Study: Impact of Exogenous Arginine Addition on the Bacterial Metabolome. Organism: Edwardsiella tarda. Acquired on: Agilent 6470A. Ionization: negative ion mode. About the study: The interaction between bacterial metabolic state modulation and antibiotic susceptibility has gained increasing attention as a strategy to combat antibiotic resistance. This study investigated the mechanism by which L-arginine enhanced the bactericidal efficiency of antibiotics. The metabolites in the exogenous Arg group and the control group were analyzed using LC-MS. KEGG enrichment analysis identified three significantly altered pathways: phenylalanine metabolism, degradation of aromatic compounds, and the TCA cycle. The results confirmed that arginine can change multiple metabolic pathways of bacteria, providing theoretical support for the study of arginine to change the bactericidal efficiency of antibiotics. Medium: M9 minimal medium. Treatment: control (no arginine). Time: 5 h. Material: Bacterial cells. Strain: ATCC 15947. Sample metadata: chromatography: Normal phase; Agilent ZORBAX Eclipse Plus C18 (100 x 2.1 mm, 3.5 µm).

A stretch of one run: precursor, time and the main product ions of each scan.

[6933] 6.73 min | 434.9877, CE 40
78.9577 <6> / 110.9838 <4> / 167.0103 <6> / 240.9882 <3> /
266.9860 <3> / 267.2326 <100> / 290.9838 <6> / 311.9724 <4> /
326.9832 <5> / 328.9814 <5> / 354.9789 <6> / 374.9851 <7> /
394.9898 <6> / 414.9919 <8>

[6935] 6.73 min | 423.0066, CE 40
78.9578 <24> / 254.2197 <46> / 255.2327 <76> / 266.9861 <25> /
278.9845 <99> / 298.9913 <59> / 314.9834 <81> / 318.9975 <36> /
320.0582 <27> / 334.9926 <25> / 342.9800 <85> / 362.9843 <84> /
382.9891 <94> / 402.9814 <100>

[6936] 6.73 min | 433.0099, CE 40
116.9273 <25> / 240.9871 <17> / 268.9436 <32> / 276.9907 <16> /
284.9732 <100> / 302.9863 <13> / 306.9829 <16> / 332.9950 <17> /
352.9802 <46> / 364.9872 <14> / 372.9881 <38> / 392.9814 <41> /
412.9872 <39> / 433.0082 <93>

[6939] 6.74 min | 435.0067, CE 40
78.9577 <6> / 110.9840 <5> / 167.0101 <5> / 218.8111 <4> /
240.9892 <3> / 267.2326 <100> / 290.9839 <6> / 311.9741 <6> /
326.9853 <7> / 328.9800 <4> / 354.9780 <6> / 374.9837 <7> /
394.9875 <8> / 414.9818 <9>

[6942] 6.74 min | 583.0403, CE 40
146.9598 <35> / 174.9551 <100> / 242.9434 <41> / 288.9892 <9> /
302.9870 <8> / 310.9324 <23> / 338.9846 <30> / 352.9843 <11> /
358.9916 <21> / 372.9918 <7> / 378.9983 <23> / 399.0069 <15> /
419.0143 <8> / 543.0087 <8>

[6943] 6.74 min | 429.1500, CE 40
218.1271 <93> / 221.1542 <82> / 236.1050 <85> / 252.9893 <34> /
293.1761 <39> / 300.9891 <38> / 302.9835 <47> / 320.9945 <34> /
340.9810 <56> / 348.9937 <37> / 361.1631 <85> / 368.9735 <100> /
388.9816 <90> / 408.9865 <93>

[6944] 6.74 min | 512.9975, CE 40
218.0979 <38> / 218.1397 <35> / 264.9891 <29> / 267.2321 <33> /
288.9896 <33> / 308.9964 <31> / 392.9842 <34> / 412.9916 <37> /
432.9901 <49> / 452.9919 <45> / 473.0004 <43> / 492.9882 <52> /
494.9776 <49> / 512.9936 <100>

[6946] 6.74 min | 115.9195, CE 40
99.9246 <42> / 100.9249 <1> / 115.9197 <100>

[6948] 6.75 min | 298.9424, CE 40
79.9561 <20> / 98.9545 <9> / 116.9947 <5> / 190.9919 <4> /
204.9895 <5> / 218.9866 <4> / 228.9886 <3> / 232.9838 <7> /
238.9920 <9> / 250.9932 <4> / 259.0022 <6> / 278.9829 <30> /
282.9953 <3> / 298.9423 <100>

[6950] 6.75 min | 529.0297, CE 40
276.9903 <63> / 296.9947 <50> / 314.9868 <56> / 324.9905 <64> /
342.9793 <44> / 344.9964 <72> / 364.9906 <75> / 385.0025 <46> /
388.9903 <63> / 428.9846 <68> / 448.9938 <82> / 469.0040 <47> /
488.9981 <100> / 509.0073 <66>

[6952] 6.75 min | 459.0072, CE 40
264.9877 <35> / 292.9832 <30> / 294.9982 <28> / 302.9839 <63> /
330.9830 <48> / 338.9892 <52> / 350.9888 <59> / 352.9840 <30> /
354.9806 <40> / 358.9863 <65> / 378.9825 <70> / 398.9885 <88> /
418.9768 <82> / 438.9916 <100>

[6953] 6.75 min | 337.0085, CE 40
116.9941 <18> / 200.8798 <21> / 219.1212 <14> / 219.1485 <14> /
228.9871 <22> / 240.9883 <19> / 256.9801 <22> / 266.9853 <48> /
268.8682 <15> / 268.9819 <26> / 276.9877 <46> / 288.9884 <17> /
296.9962 <57> / 316.9791 <100>

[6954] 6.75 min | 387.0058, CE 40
112.9845 <19> / 115.9194 <17> / 240.9896 <24> / 266.9869 <16> /
276.9890 <18> / 278.9846 <24> / 286.9937 <20> / 290.9862 <20> /
306.9836 <29> / 316.9837 <20> / 318.9783 <23> / 326.9842 <78> /
346.9906 <78> / 366.9781 <100>

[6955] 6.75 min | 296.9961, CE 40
92.9265 <9> / 140.9940 <7> / 160.9749 <4> / 180.9879 <5> /
190.9907 <7> / 209.0014 <4> / 210.9982 <4> / 226.9915 <4> /
228.9880 <32> / 248.9953 <19> / 256.9821 <45> / 268.9834 <4> /
276.9887 <48> / 296.9956 <100>

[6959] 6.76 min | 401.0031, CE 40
112.9845 <17> / 216.9886 <18> / 264.9874 <23> / 265.1414 <43> /
266.9864 <18> / 290.9848 <32> / 300.9863 <30> / 312.9921 <18> /
314.9875 <16> / 320.9939 <26> / 340.9806 <100> / 352.9846 <17> /
360.9926 <59> / 380.9909 <68>

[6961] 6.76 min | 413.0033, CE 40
219.7473 <33> / 240.9895 <23> / 264.9883 <31> / 276.9894 <25> /
278.9859 <20> / 292.9839 <21> / 302.9856 <28> / 304.9852 <20> /
306.9794 <43> / 312.9907 <24> / 332.9952 <42> / 352.9811 <100> /
372.9859 <76> / 392.9902 <63>

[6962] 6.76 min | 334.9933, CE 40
100.9324 <13> / 115.9194 <42> / 130.9430 <39> / 178.9916 <8> /
216.9887 <14> / 226.9928 <15> / 228.9882 <34> / 246.9982 <13> /
264.9900 <14> / 266.9845 <50> / 274.9938 <14> / 294.9769 <52> /
314.9836 <85> / 334.9912 <100>

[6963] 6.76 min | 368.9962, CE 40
164.9265 <24> / 171.1380 <79> / 172.1410 <20> / 216.9892 <15> /
252.9884 <21> / 254.9860 <14> / 278.9858 <14> / 280.9816 <19> /
288.9861 <30> / 300.9893 <23> / 308.9947 <26> / 328.9806 <100> /
340.9836 <15> / 348.9880 <75>

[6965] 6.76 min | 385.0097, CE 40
112.9844 <100> / 180.9722 <14> / 218.1560 <7> / 240.9889 <3> /
248.9598 <13> / 266.9873 <3> / 276.9875 <5> / 278.9844 <7> /
296.9952 <3> / 304.9854 <3> / 316.9856 <3> / 324.9888 <7> /
344.9745 <10> / 364.9816 <13>

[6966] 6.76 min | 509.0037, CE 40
146.9600 <34> / 174.9555 <46> / 218.1638 <27> / 276.9883 <27> /
304.9144 <51> / 314.9875 <36> / 324.9875 <28> / 388.9855 <36> /
408.9898 <39> / 428.9893 <51> / 448.9944 <51> / 468.9957 <37> /
488.9937 <55> / 508.9961 <100>

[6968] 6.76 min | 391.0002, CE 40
216.9882 <18> / 219.0012 <40> / 254.9866 <19> / 264.9874 <30> /
266.9864 <56> / 282.9996 <19> / 286.9890 <28> / 302.9839 <82> /
304.9807 <32> / 310.9947 <24> / 322.9922 <27> / 330.9775 <82> /
350.9837 <100> / 370.9901 <84>

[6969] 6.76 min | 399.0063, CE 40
78.9577 <49> / 92.9276 <19> / 194.9234 <20> / 218.0140 <56> /
252.9895 <19> / 288.9899 <18> / 290.9842 <61> / 298.9944 <22> /
302.9865 <20> / 318.9768 <53> / 330.9845 <18> / 338.9843 <77> /
358.9902 <77> / 378.9807 <100>

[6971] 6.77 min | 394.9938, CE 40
102.9476 <16> / 146.9378 <19> / 190.9274 <16> / 218.8114 <17> /
227.2009 <100> / 240.9880 <15> / 290.9864 <12> / 306.9762 <12> /
314.9841 <37> / 326.9841 <17> / 334.9893 <26> / 354.9842 <37> /
374.9886 <41> / 394.9963 <56>

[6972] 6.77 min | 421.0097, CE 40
78.9578 <12> / 148.9557 <9> / 152.9948 <19> / 220.8750 <9> /
253.2170 <100> / 264.9884 <14> / 312.9906 <9> / 314.9835 <10> /
320.9944 <8> / 340.9810 <18> / 352.9804 <11> / 360.9916 <15> /
380.9847 <17> / 400.9863 <21>

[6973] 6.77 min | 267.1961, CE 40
100.9325 <8> / 115.9194 <29> / 116.9938 <8> / 130.9430 <21> /
140.9938 <5> / 178.9919 <13> / 198.9969 <4> / 206.9869 <10> /
216.9886 <22> / 221.0953 <4> / 223.1103 <5> / 226.9927 <21> /
247.0006 <18> / 267.1946 <100>

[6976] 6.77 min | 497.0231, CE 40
219.0206 <97> / 219.0469 <55> / 264.9903 <66> / 268.2005 <50> /
269.2112 <96> / 302.9870 <74> / 332.9961 <75> / 352.9890 <78> /
376.9886 <79> / 396.9965 <81> / 416.9938 <77> / 437.0006 <99> /
456.9962 <89> / 477.0019 <100>

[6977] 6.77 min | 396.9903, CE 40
90.9323 <31> / 146.9220 <14> / 192.9273 <28> / 228.2054 <17> /
240.9878 <30> / 288.9876 <25> / 290.9842 <48> / 316.9883 <20> /
326.9870 <13> / 328.9806 <23> / 336.9887 <27> / 356.9825 <55> /
376.9809 <62> / 396.9872 <100>

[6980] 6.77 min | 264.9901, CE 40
79.9559 <5> / 112.9840 <3> / 169.1219 <3> / 178.9914 <15> /
197.1539 <53> / 216.9887 <42> / 217.1201 <15> / 220.9115 <6> /
224.9956 <5> / 237.1465 <17> / 244.9822 <27> / 249.1097 <6> /
251.1256 <6> / 264.9890 <100>

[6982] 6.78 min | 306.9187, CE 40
102.9555 <100> / 112.9843 <10> / 170.9432 <7> / 195.1382 <16> /
216.9883 <13> / 218.9874 <8> / 226.9913 <11> / 238.9913 <10> /
239.1283 <9> / 240.9881 <13> / 247.0006 <12> / 266.9843 <59> /
278.9845 <10> / 286.9892 <23>

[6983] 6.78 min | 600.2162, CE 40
78.9578 <10> / 112.9844 <7> / 140.0108 <4> / 218.8995 <20> /
267.1962 <100> / 268.1993 <5> / 296.2671 <9> / 376.9826 <8> /
396.9917 <5> / 416.9961 <5> / 437.0034 <6> / 464.2388 <54> /
465.2441 <4> / 532.2253 <7>

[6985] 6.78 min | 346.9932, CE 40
116.9940 <5> / 190.9893 <5> / 217.9117 <31> / 228.9864 <6> /
238.9900 <10> / 240.9882 <28> / 258.9963 <5> / 278.9833 <31> /
286.9933 <11> / 298.9889 <8> / 306.9780 <62> / 318.9782 <5> /
326.9836 <53> / 346.9901 <100>

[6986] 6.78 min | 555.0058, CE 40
68.9943 <25> / 330.9980 <24> / 340.9834 <49> / 362.9915 <26> /
390.9779 <100> / 410.9867 <56> / 414.9926 <26> / 430.9928 <35> /
450.9995 <28> / 454.9851 <50> / 474.9885 <31> / 494.9899 <27> /
515.0102 <32> / 535.0035 <37>

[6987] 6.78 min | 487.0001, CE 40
218.2224 <42> / 218.2494 <59> / 302.9851 <97> / 314.9866 <33> /
322.9910 <82> / 338.9866 <37> / 342.9984 <42> / 363.0075 <52> /
386.9864 <49> / 406.9934 <52> / 426.9839 <51> / 446.9952 <55> /
466.9947 <66> / 487.0049 <100>

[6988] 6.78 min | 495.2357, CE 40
78.9579 <8> / 112.9842 <12> / 152.9944 <13> / 218.2453 <6> /
267.1971 <100> / 267.2328 <19> / 290.9881 <7> / 346.9405 <7> /
374.9939 <8> / 414.9758 <13> / 434.9904 <12> / 454.9936 <11> /
474.9965 <13> / 495.2306 <41>

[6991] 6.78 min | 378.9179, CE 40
118.9652 <4> / 146.9600 <50> / 174.9551 <100> / 240.9892 <4> /
242.9428 <24> / 252.9892 <7> / 270.9984 <3> / 288.9899 <4> /
290.9843 <22> / 298.9945 <4> / 310.9914 <4> / 318.9781 <18> /
338.9837 <21> / 358.9920 <20>

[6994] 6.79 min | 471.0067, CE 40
130.9428 <38> / 217.7531 <75> / 264.9890 <20> / 314.9817 <35> /
342.9832 <27> / 350.9885 <26> / 364.9858 <29> / 366.9810 <23> /
370.9901 <34> / 390.9799 <55> / 410.9899 <37> / 430.9878 <39> /
450.9999 <62> / 471.0017 <100>

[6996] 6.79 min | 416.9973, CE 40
217.9460 <54> / 240.9895 <18> / 252.9893 <19> / 288.9865 <25> /
290.9856 <55> / 308.9951 <16> / 316.9844 <16> / 326.9875 <15> /
328.9822 <29> / 336.9889 <31> / 356.9850 <47> / 376.9804 <70> /
396.9857 <64> / 416.9933 <100>

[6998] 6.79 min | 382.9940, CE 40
110.9743 <26> / 219.8449 <32> / 226.9926 <13> / 228.9892 <13> /
256.9843 <14> / 266.9858 <32> / 274.9933 <15> / 302.9832 <66> /
314.9852 <34> / 316.9844 <20> / 322.9917 <59> / 342.9882 <50> /
362.9869 <57> / 382.9966 <100>

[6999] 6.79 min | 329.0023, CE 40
90.9322 <70> / 115.9192 <32> / 146.9226 <49> / 192.9278 <32> /
202.9915 <13> / 219.8106 <13> / 240.9881 <80> / 248.9010 <14> /
252.9867 <13> / 260.9957 <20> / 268.9828 <80> / 278.9849 <13> /
288.9885 <100> / 308.9966 <90>

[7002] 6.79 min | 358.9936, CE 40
240.9874 <9> / 250.9922 <10> / 252.9879 <13> / 254.9839 <13> /
268.9834 <9> / 270.9977 <8> / 278.9841 <9> / 288.9887 <8> /
290.9842 <52> / 298.9928 <13> / 318.9773 <45> / 338.9837 <54> /
342.9604 <8> / 358.9910 <100>

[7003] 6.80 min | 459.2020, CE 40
264.9901 <35> / 266.9846 <23> / 302.9876 <38> / 330.9808 <30> /
338.9855 <62> / 350.9881 <39> / 352.9849 <50> / 354.9807 <43> /
358.9918 <59> / 374.9848 <23> / 378.9814 <69> / 398.9875 <69> /
418.9867 <54> / 438.9937 <100>

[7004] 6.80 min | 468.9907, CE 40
112.9844 <21> / 218.0713 <70> / 264.9872 <34> / 265.1418 <50> /
284.9944 <26> / 302.9857 <20> / 305.0031 <28> / 348.9928 <21> /
368.9833 <21> / 388.9824 <33> / 408.9881 <32> / 428.9789 <46> /
448.9959 <52> / 468.9913 <100>

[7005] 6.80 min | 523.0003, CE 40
78.9577 <24> / 217.7944 <100> / 288.9887 <18> / 295.2646 <33> /
328.9852 <19> / 338.9891 <26> / 378.9781 <55> / 398.9896 <32> /
418.9925 <19> / 442.9865 <21> / 462.9981 <32> / 482.9906 <20> /
503.0052 <29> / 523.0014 <57>

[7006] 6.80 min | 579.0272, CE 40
102.9555 <85> / 112.9844 <35> / 217.8337 <100> / 217.8606 <38> /
238.9300 <27> / 306.9190 <24> / 324.9889 <23> / 326.9854 <57> /
374.9878 <37> / 414.9914 <28> / 435.0057 <31> / 455.0046 <27> /
478.9999 <24> / 519.0024 <28>

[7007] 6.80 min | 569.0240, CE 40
217.8656 <100> / 314.9858 <28> / 326.9866 <14> / 364.9821 <73> /
378.9843 <13> / 384.9873 <42> / 404.9923 <38> / 425.0024 <38> /
445.0089 <18> / 448.9890 <15> / 468.9914 <12> / 508.9990 <15> /
529.0006 <16> / 549.0201 <16>

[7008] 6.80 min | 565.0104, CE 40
78.9579 <54> / 152.9949 <29> / 219.2477 <100> / 264.9876 <28> /
300.9909 <40> / 314.9862 <48> / 320.9951 <58> / 341.0016 <59> /
352.9843 <56> / 361.0070 <40> / 380.9727 <26> / 464.9894 <36> /
545.0133 <26> / 565.0158 <51>

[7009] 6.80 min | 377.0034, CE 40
104.9527 <58> / 218.2397 <98> / 240.9883 <60> / 268.9845 <36> /
276.9904 <34> / 288.9889 <47> / 290.9855 <78> / 296.9944 <51> /
308.9969 <31> / 309.1713 <41> / 316.9886 <71> / 328.9823 <42> /
336.9968 <85> / 356.9844 <100>

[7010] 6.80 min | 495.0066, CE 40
78.9577 <10> / 112.9842 <12> / 152.9951 <15> / 267.1965 <100> /
267.2326 <19> / 302.9857 <10> / 326.9871 <10> / 374.9890 <11> /
394.9945 <11> / 414.9781 <21> / 434.9915 <16> / 454.9890 <19> /
474.9971 <15> / 495.0016 <27>

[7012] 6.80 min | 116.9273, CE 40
99.9245 <17> / 100.9247 <2> / 116.9276 <100>

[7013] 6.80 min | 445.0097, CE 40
104.9526 <41> / 220.2449 <33> / 240.9881 <27> / 252.9888 <25> /
290.9868 <50> / 300.9893 <29> / 318.9805 <31> / 324.9893 <33> /
344.9950 <32> / 364.9795 <100> / 376.9855 <29> / 384.9865 <71> /
404.9901 <90> / 424.9909 <94>

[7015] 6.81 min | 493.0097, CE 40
152.9949 <41> / 221.7895 <48> / 227.2012 <50> / 267.2332 <68> /
314.9882 <28> / 324.9912 <43> / 326.9831 <31> / 344.9409 <100> /
352.9891 <28> / 392.9851 <54> / 412.9853 <58> / 432.9863 <59> /
452.9829 <69> / 472.9979 <52>

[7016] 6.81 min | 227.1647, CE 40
86.9927 <6> / 92.9944 <4> / 102.9873 <5> / 114.9872 <9> /
130.9823 <34> / 140.9943 <4> / 142.9915 <8> / 158.9775 <35> /
159.9778 <3> / 162.9980 <8> / 178.9913 <10> / 186.9991 <3> /
206.9866 <9> / 227.1647 <100>

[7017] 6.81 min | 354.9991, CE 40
68.9945 <11> / 190.9919 <13> / 210.9983 <10> / 216.9878 <10> /
228.9886 <20> / 240.9885 <15> / 246.9992 <13> / 266.9842 <34> /
274.9930 <26> / 287.2220 <14> / 294.9818 <25> / 306.9814 <14> /
314.9835 <100> / 334.9893 <58>

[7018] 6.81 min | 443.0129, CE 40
102.9557 <100> / 112.9842 <28> / 238.9315 <41> / 264.9905 <20> /
290.9860 <32> / 314.9842 <63> / 326.9881 <20> / 342.9778 <45> /
354.9820 <22> / 356.9780 <21> / 362.9859 <57> / 382.9899 <54> /
402.9796 <97> / 422.9876 <83>

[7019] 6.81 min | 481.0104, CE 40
240.9881 <37> / 253.2170 <82> / 276.9882 <45> / 290.9866 <38> /
296.9945 <53> / 316.9988 <34> / 352.9850 <46> / 360.9889 <31> /
380.9809 <51> / 392.9785 <33> / 400.9894 <67> / 420.9901 <58> /
440.9871 <100> / 460.9868 <85>

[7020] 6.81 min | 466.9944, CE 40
78.9577 <10> / 140.0110 <4> / 171.1014 <5> / 196.0373 <4> /
214.0477 <4> / 251.2010 <12> / 252.2044 <6> / 269.2120 <100> /
270.2154 <37> / 386.9862 <3> / 406.9880 <3> / 426.9825 <5> /
446.9926 <4> / 466.9940 <8>

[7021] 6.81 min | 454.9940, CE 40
112.9842 <19> / 240.9887 <15> / 287.2223 <100> / 290.9848 <47> /
310.9936 <25> / 326.9838 <38> / 328.9827 <19> / 330.9986 <27> /
354.9780 <35> / 374.9855 <40> / 394.9871 <33> / 414.9912 <49> /
434.9927 <40> / 454.9963 <94>

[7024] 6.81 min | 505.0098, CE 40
152.9947 <24> / 164.9264 <32> / 253.2170 <30> / 267.2321 <33> /
290.9865 <40> / 340.9821 <100> / 360.9913 <30> / 376.9857 <27> /
380.9960 <38> / 404.9843 <34> / 424.9911 <34> / 444.9920 <33> /
464.9945 <36> / 484.9983 <31>

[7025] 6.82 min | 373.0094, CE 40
146.9600 <24> / 174.9549 <23> / 192.9882 <22> / 216.9882 <29> /
218.0262 <49> / 228.9882 <26> / 248.9957 <21> / 264.9889 <52> /
266.9855 <56> / 292.9810 <41> / 302.9846 <27> / 312.9888 <49> /
332.9870 <53> / 352.9805 <100>

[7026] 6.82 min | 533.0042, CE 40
78.9578 <25> / 196.0368 <13> / 218.1175 <39> / 267.1964 <100> /
268.1997 <65> / 269.2110 <14> / 288.9888 <15> / 295.2639 <13> /
296.2667 <23> / 329.0000 <14> / 464.2350 <46> / 465.2411 <50> /
472.9951 <14> / 532.9973 <21>

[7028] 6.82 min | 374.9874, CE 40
102.9555 <63> / 112.9841 <16> / 217.8966 <27> / 217.9236 <14> /
238.9313 <15> / 240.9884 <18> / 274.9937 <13> / 294.9986 <15> /
306.9774 <17> / 314.9829 <65> / 326.9885 <13> / 334.9900 <44> /
354.9861 <69> / 374.9926 <100>

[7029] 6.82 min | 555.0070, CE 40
78.9581 <18> / 218.0768 <100> / 218.1031 <22> / 290.9886 <17> /
338.9838 <16> / 340.9849 <33> / 390.9778 <66> / 410.9890 <39> /
430.9951 <38> / 454.9930 <19> / 474.9925 <18> / 514.9988 <23> /
535.0063 <22> / 555.0100 <62>

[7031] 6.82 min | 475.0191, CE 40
112.9843 <26> / 302.9856 <30> / 326.9879 <49> / 338.9876 <24> /
340.9852 <26> / 350.9855 <25> / 354.9835 <31> / 364.9833 <32> /
368.9763 <27> / 374.9843 <68> / 394.9936 <59> / 414.9788 <100> /
434.9928 <90> / 454.9953 <62>

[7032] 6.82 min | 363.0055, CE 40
130.9817 <28> / 158.9774 <67> / 226.9661 <30> / 228.9890 <21> /
256.9847 <22> / 262.9926 <16> / 266.9861 <16> / 274.9935 <15> /
282.9989 <19> / 294.9808 <19> / 302.9832 <100> / 314.9836 <26> /
322.9920 <96> / 342.9790 <77>

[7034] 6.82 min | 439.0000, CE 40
216.9895 <16> / 241.1813 <19> / 290.9868 <21> / 302.9875 <23> /
314.9833 <16> / 330.9837 <26> / 338.9832 <51> / 350.9885 <26> /
352.9818 <16> / 358.9892 <49> / 378.9818 <76> / 398.9920 <62> /
418.9925 <58> / 438.9953 <100>

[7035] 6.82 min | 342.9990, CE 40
138.9092 <31> / 142.9916 <13> / 156.9194 <24> / 192.9895 <13> /
206.8971 <100> / 216.9883 <13> / 228.9895 <14> / 234.9988 <14> /
262.9915 <22> / 266.9872 <14> / 274.8849 <40> / 283.0043 <31> /
302.9833 <88> / 322.9905 <87>

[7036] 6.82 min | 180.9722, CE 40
68.9945 <2> / 92.9188 <2> / 112.9844 <100>

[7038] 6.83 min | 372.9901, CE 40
174.9548 <14> / 216.9888 <14> / 228.9892 <19> / 248.9953 <15> /
264.9881 <26> / 266.9854 <38> / 284.9955 <17> / 292.9818 <28> /
302.9864 <17> / 304.9138 <15> / 312.9874 <37> / 332.9841 <36> /
352.9801 <69> / 372.9913 <100>

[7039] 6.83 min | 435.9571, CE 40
78.9577 <8> / 79.9559 <4> / 110.9838 <6> / 167.0101 <6> /
185.0209 <2> / 218.0488 <9> / 267.1972 <10> / 267.2324 <100> /
268.1996 <3> / 268.2355 <20> / 311.9739 <15> / 435.9524 <11>

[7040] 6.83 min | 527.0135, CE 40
217.7686 <100> / 264.9896 <15> / 314.9879 <23> / 338.9877 <16> /
342.9785 <12> / 350.9878 <11> / 352.9817 <11> / 362.9861 <14> /
386.9873 <18> / 426.9847 <25> / 446.9843 <20> / 466.9939 <22> /
486.9998 <29> / 507.0038 <31>

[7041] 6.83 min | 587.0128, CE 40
78.9577 <39> / 110.9743 <27> / 304.9837 <24> / 305.0214 <22> /
352.9812 <35> / 400.9838 <25> / 402.9785 <100> / 422.9868 <69> /
442.9923 <45> / 462.9977 <43> / 507.0051 <22> / 526.9945 <36> /
567.0137 <34> / 587.0203 <78>

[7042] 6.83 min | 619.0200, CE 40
78.9576 <17> / 115.9192 <18> / 130.9429 <12> / 152.9943 <12> /
217.8019 <100> / 276.9892 <13> / 364.9811 <12> / 376.9776 <10> /
395.0047 <10> / 414.9768 <37> / 434.9886 <17> / 454.9894 <13> /
474.9956 <11> / 619.0156 <13>

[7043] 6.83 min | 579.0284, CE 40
102.9553 <100> / 112.9842 <60> / 217.7943 <88> / 224.8021 <30> /
238.9316 <47> / 294.9976 <31> / 306.9174 <49> / 326.9873 <62> /
354.9785 <32> / 374.9855 <48> / 394.9916 <35> / 414.9907 <38> /
538.9931 <30> / 559.0127 <36>

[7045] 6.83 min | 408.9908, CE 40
241.1801 <45> / 252.9899 <16> / 280.9848 <13> / 290.9861 <12> /
300.9885 <24> / 302.9846 <22> / 304.9831 <26> / 308.9955 <14> /
328.9905 <20> / 340.9820 <27> / 348.9891 <20> / 368.9738 <36> /
388.9811 <45> / 408.9882 <100>

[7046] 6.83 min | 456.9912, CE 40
266.9875 <17> / 288.9899 <25> / 302.9856 <18> / 308.9972 <16> /
326.9858 <35> / 330.9845 <16> / 336.9880 <20> / 340.9853 <17> /
356.9916 <27> / 376.9813 <65> / 396.9859 <70> / 416.9852 <70> /
436.9912 <62> / 456.9964 <100>

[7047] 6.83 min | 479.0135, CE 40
78.9578 <11> / 206.8972 <22> / 274.8846 <13> / 281.2120 <100> /
282.2130 <31> / 302.9862 <14> / 314.9873 <16> / 342.8717 <10> /
350.9878 <18> / 352.9833 <16> / 398.9918 <20> / 418.9863 <20> /
438.9847 <26> / 458.9902 <25>

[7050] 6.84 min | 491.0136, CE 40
221.7971 <86> / 314.9862 <78> / 324.9912 <44> / 342.9822 <45> /
362.9889 <62> / 364.9830 <70> / 366.9818 <79> / 370.9813 <47> /
386.9849 <45> / 390.9911 <83> / 410.9902 <79> / 430.9903 <100> /
450.9924 <98> / 470.9941 <100>

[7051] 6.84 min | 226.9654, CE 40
86.9923 <8> / 92.9943 <10> / 102.9874 <16> / 114.9872 <14> /
130.9824 <100> / 142.9915 <18> / 158.9776 <97> / 162.9975 <13> /
178.9910 <18> / 186.9990 <11> / 206.9868 <25> / 207.0062 <9> /
209.1545 <9> / 217.7899 <51>

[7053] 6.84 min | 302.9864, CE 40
78.9578 <12> / 92.9944 <10> / 116.9946 <6> / 166.9241 <9> /
214.9916 <11> / 216.9885 <40> / 217.9569 <34> / 234.9987 <9> /
242.9858 <6> / 252.9900 <9> / 254.9831 <21> / 262.9917 <17> /
282.9768 <62> / 302.9826 <100>

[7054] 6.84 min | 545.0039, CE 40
217.9443 <59> / 228.9881 <24> / 288.9897 <25> / 300.9893 <35> /
314.9863 <30> / 320.9938 <48> / 350.9872 <29> / 352.9852 <33> /
424.9921 <29> / 444.9954 <28> / 484.9958 <46> / 505.0062 <52> /
525.0028 <54> / 545.0101 <100>

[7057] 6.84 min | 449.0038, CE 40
240.9885 <29> / 264.9897 <31> / 281.2490 <47> / 290.9872 <30> /
300.9908 <33> / 302.9869 <48> / 320.9964 <24> / 340.9869 <37> /
342.9823 <25> / 348.9930 <34> / 368.9847 <41> / 388.9816 <78> /
408.9895 <100> / 428.9836 <77>

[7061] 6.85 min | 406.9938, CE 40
78.9578 <19> / 152.9943 <30> / 218.0948 <73> / 240.9903 <18> /
252.9892 <16> / 290.9847 <31> / 318.9842 <22> / 326.9846 <62> /
338.9883 <18> / 340.9827 <18> / 346.9918 <52> / 366.9776 <75> /
386.9878 <83> / 406.9954 <100>

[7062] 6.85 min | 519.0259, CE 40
78.9578 <50> / 134.0459 <100> / 218.7620 <43> / 248.0963 <25> /
283.2638 <18> / 314.9851 <51> / 328.9831 <21> / 334.9932 <26> /
354.9988 <30> / 375.0060 <23> / 438.9903 <31> / 458.9955 <16> /
478.9912 <19> / 499.0038 <23>

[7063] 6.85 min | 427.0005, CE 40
112.9844 <75> / 268.9847 <27> / 290.9849 <83> / 302.9852 <31> /
306.9998 <28> / 318.9831 <44> / 326.9844 <72> / 338.9866 <47> /
340.9789 <70> / 346.9905 <89> / 358.9918 <80> / 366.9807 <83> /
386.9895 <80> / 406.9875 <100>

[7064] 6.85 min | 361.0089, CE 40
216.9886 <11> / 252.9879 <40> / 254.9844 <27> / 266.9854 <10> /
272.9959 <22> / 280.9804 <27> / 290.9855 <27> / 294.9813 <10> /
300.9886 <59> / 312.9910 <15> / 320.9945 <43> / 340.9792 <100> /
341.9871 <9> / 344.9593 <10>

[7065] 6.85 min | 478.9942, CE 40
78.9579 <9> / 206.8966 <21> / 274.8854 <11> / 281.2118 <100> /
282.2151 <27> / 302.9868 <13> / 350.9890 <14> / 352.9834 <12> /
378.9857 <9> / 398.9901 <12> / 418.9856 <14> / 438.9904 <15> /
458.9870 <22> / 478.9923 <41>

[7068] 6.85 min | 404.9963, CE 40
200.8802 <24> / 221.9429 <13> / 240.9882 <24> / 260.9963 <15> /
268.8678 <16> / 276.9893 <19> / 278.9860 <18> / 304.9834 <13> /
316.9849 <13> / 324.9858 <30> / 344.9802 <27> / 364.9812 <68> /
384.9932 <48> / 404.9909 <100>

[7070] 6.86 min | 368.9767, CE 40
78.9577 <30> / 164.9260 <23> / 168.9883 <48> / 171.1380 <82> /
172.1415 <23> / 218.9854 <13> / 219.0514 <28> / 252.9884 <13> /
288.9881 <23> / 300.9894 <12> / 308.9956 <19> / 328.9800 <59> /
348.9875 <37> / 368.9738 <100>

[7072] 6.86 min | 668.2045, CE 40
78.9576 <21> / 112.9845 <29> / 140.1781 <4> / 194.9060 <3> /
196.0373 <12> / 267.1962 <100> / 267.2278 <7> / 402.0067 <4> /
464.2407 <74> / 486.2184 <5> / 532.2317 <13> / 580.0399 <4>

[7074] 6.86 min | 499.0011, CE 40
78.9576 <23> / 218.2019 <100> / 240.9884 <19> / 270.2155 <19> /
290.9857 <20> / 301.2371 <34> / 314.9838 <54> / 350.9839 <23> /
352.9832 <19> / 398.9833 <24> / 438.9946 <38> / 458.9930 <41> /
479.0014 <38> / 498.9991 <81>

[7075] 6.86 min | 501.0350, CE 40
220.1328 <100> / 276.9883 <43> / 284.9762 <28> / 290.9862 <49> /
296.9923 <33> / 317.0005 <36> / 326.9863 <28> / 376.9825 <31> /
380.9844 <35> / 400.9828 <44> / 420.9945 <45> / 440.9847 <54> /
460.9874 <70> / 480.9956 <76>
